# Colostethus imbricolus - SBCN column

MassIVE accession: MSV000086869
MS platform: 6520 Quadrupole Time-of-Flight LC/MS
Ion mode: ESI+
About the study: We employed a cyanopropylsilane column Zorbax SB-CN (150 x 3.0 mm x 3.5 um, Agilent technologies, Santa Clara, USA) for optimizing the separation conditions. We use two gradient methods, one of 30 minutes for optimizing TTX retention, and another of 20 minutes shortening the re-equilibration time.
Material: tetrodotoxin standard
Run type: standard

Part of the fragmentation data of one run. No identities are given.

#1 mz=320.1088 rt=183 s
[320.106:999]
[45.035:542]
[302.089:519]
[302.149:227]
[238.090:201]
[161.016:97]
[257.078:82]
[257.320:64]
[274.096:50]
[302.252:33]
[89.060:33]
[88.096:31]

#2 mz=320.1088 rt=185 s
[320.109:999]
[302.097:514]
[256.090:104]
[45.034:88]
[43.055:80]
[267.051:70]
[284.084:67]
[229.103:62]
[285.101:56]
[173.095:40]
[158.052:38]
[174.062:28]
[266.078:23]
[124.042:22]
[302.247:21]
[57.068:20]
[242.020:18]
[180.155:14]

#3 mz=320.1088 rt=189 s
[320.109:999]
[302.098:607]
[162.067:121]
[284.087:106]
[60.056:41]
[256.089:34]
[302.253:22]
[227.078:18]
[209.080:18]
[138.067:16]
[178.055:15]
[303.107:14]
[151.037:14]
[200.045:14]
[143.050:13]
[122.061:12]
[155.033:12]
[236.062:11]

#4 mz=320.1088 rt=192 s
[320.109:999]
[302.098:456]
[284.086:102]
[162.066:83]
[256.090:29]
[303.096:27]
[254.077:23]
[192.072:17]
[302.254:16]
[176.043:16]
[60.057:16]
[161.060:15]
[200.046:14]
[85.028:12]
[89.057:12]
[123.044:12]
[228.106:12]
[233.077:12]

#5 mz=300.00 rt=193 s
[45.037:999]
[282.038:107]
[45.073:103]
[45.096:65]
[283.540:56]
[83.241:45]
[152.334:43]
[45.720:40]

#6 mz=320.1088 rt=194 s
[320.109:999]
[302.098:705]
[284.087:132]
[162.066:105]
[256.095:52]
[60.055:34]
[161.054:30]
[178.063:26]
[302.251:24]
[303.093:24]
[192.080:21]
[193.057:17]
[108.069:16]
[83.057:16]
[174.066:15]
[176.082:14]
[214.067:13]
[149.074:13]

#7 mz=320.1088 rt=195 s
[320.110:999]
[302.099:502]
[284.087:103]
[162.066:93]
[200.043:26]
[161.059:25]
[274.106:25]
[192.081:23]
[254.082:21]
[256.088:20]
[302.254:19]
[187.044:16]
[133.069:16]
[146.072:14]
[243.052:14]
[178.059:13]
[71.083:12]
[260.078:12]

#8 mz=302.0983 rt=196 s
[302.100:999]
[218.051:219]
[200.040:71]
[166.047:66]
[114.084:58]
[218.129:34]
[114.890:27]

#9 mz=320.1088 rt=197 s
[320.110:999]
[302.097:522]
[162.064:111]
[284.084:80]
[200.045:32]
[60.056:29]
[178.062:23]
[85.106:22]
[165.061:22]
[150.062:21]
[179.060:20]
[161.056:19]
[302.254:19]
[193.084:15]
[303.099:15]
[177.017:15]
[180.077:14]
[126.066:13]

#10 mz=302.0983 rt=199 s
[302.094:999]
[284.158:443]
[89.059:391]
[284.083:306]
[162.059:212]
[284.281:52]

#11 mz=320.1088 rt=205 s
[320.111:999]
[302.103:348]
[162.066:242]
[284.089:137]
[45.033:136]
[174.063:117]
[164.088:101]
[137.054:92]
[123.041:91]
[60.056:90]
[292.107:86]
[71.083:67]
[303.097:40]
[147.051:38]
[200.052:33]
[137.091:27]
[284.150:23]
[162.928:16]

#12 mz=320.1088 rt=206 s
[320.111:999]
[302.093:838]
[284.079:335]
[120.093:320]
[200.036:233]
[211.980:225]
[89.058:218]
[91.057:196]
[162.067:167]
[151.040:122]
[304.856:90]
[192.041:75]
[303.083:69]
[78.050:63]
[302.931:61]
[302.252:49]
[212.023:45]
[284.162:40]

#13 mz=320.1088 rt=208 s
[320.109:999]
[302.099:483]
[180.034:156]
[179.078:151]
[188.049:137]
[284.090:110]
[182.085:102]
[178.054:88]
[274.099:76]
[162.066:43]
[257.046:28]
[302.222:21]

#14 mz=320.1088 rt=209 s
[320.113:999]
[302.097:998]
[45.033:198]
[256.086:116]
[162.059:88]
[89.057:66]
[302.260:45]
[128.021:30]
[274.079:29]
[216.807:23]

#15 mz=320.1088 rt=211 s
[320.110:999]
[302.090:759]
[174.069:181]
[60.057:146]
[174.106:60]
[246.118:56]
[302.251:30]

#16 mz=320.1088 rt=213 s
[302.099:999]
[320.105:839]
[135.040:265]
[194.901:179]
[163.069:131]
[200.041:57]
[284.083:50]

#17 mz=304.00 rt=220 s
[58.064:999]
[91.057:407]
[89.060:193]
[92.725:173]
[98.728:72]
[91.812:58]
[58.133:50]

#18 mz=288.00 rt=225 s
[106.088:999]
[88.076:612]
[70.067:508]
[43.056:397]
[70.094:139]
[270.273:58]

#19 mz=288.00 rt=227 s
[57.070:999]
[70.067:898]
[88.076:719]
[71.084:178]
[270.268:161]
[62.059:142]
[106.083:103]
[43.051:101]
[41.038:49]
[43.974:45]
[72.039:34]
[238.800:22]
[226.254:18]

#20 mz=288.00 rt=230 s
[57.071:999]
[43.056:948]
[88.075:891]
[70.061:446]
[106.087:303]
[71.083:264]
[270.277:129]
[70.084:114]
[44.052:112]
[41.047:84]
[102.084:77]
[271.889:46]
[102.104:42]
[41.065:25]

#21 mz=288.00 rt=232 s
[106.087:999]
[70.067:978]
[88.078:699]
[57.071:683]
[42.034:269]
[41.037:198]
[270.279:197]
[71.083:134]
[86.064:113]
[84.081:85]
[97.108:64]
[102.096:39]
[102.115:25]
[62.060:17]

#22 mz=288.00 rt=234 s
[57.071:999]
[43.055:418]
[88.076:391]
[106.088:349]
[71.085:291]
[69.071:228]
[86.057:146]
[45.030:57]
[70.066:51]
[106.932:39]
[88.117:36]
[270.271:36]
[106.885:34]
[159.918:32]
[45.051:23]

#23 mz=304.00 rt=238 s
[91.053:999]
[43.055:280]
[58.066:218]
[212.223:52]

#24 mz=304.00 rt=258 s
[91.050:999]
[58.065:170]
[138.050:165]
[212.247:105]

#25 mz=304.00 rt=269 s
[91.053:999]
[212.236:468]
[93.065:121]
[91.116:59]
[93.120:44]
[91.919:35]

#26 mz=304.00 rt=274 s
[91.055:999]
[58.065:499]
[212.241:300]
[90.904:61]
[91.105:47]

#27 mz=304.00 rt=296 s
[91.053:999]
[58.064:646]
[195.093:257]
[85.101:154]
[104.987:58]

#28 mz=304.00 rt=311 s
[91.053:999]
[212.233:488]
[133.060:148]
[133.098:59]

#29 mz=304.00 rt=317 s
[91.052:999]
[58.066:609]
[154.089:315]
[43.058:204]

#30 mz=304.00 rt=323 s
[91.052:999]
[212.233:872]
[58.061:686]
[111.110:59]
[114.101:54]

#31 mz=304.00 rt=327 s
[58.066:999]
[91.054:879]
[80.051:462]
[91.105:78]
[150.120:62]

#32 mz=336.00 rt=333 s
[45.034:999]
[57.070:659]
[57.425:197]
[45.081:52]
[57.129:38]
[45.097:38]
[45.115:38]
[81.570:36]

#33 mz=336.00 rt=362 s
[89.063:999]
[45.035:675]
[86.060:409]
[71.082:162]

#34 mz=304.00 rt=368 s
[91.054:999]
[43.055:601]
[212.226:51]
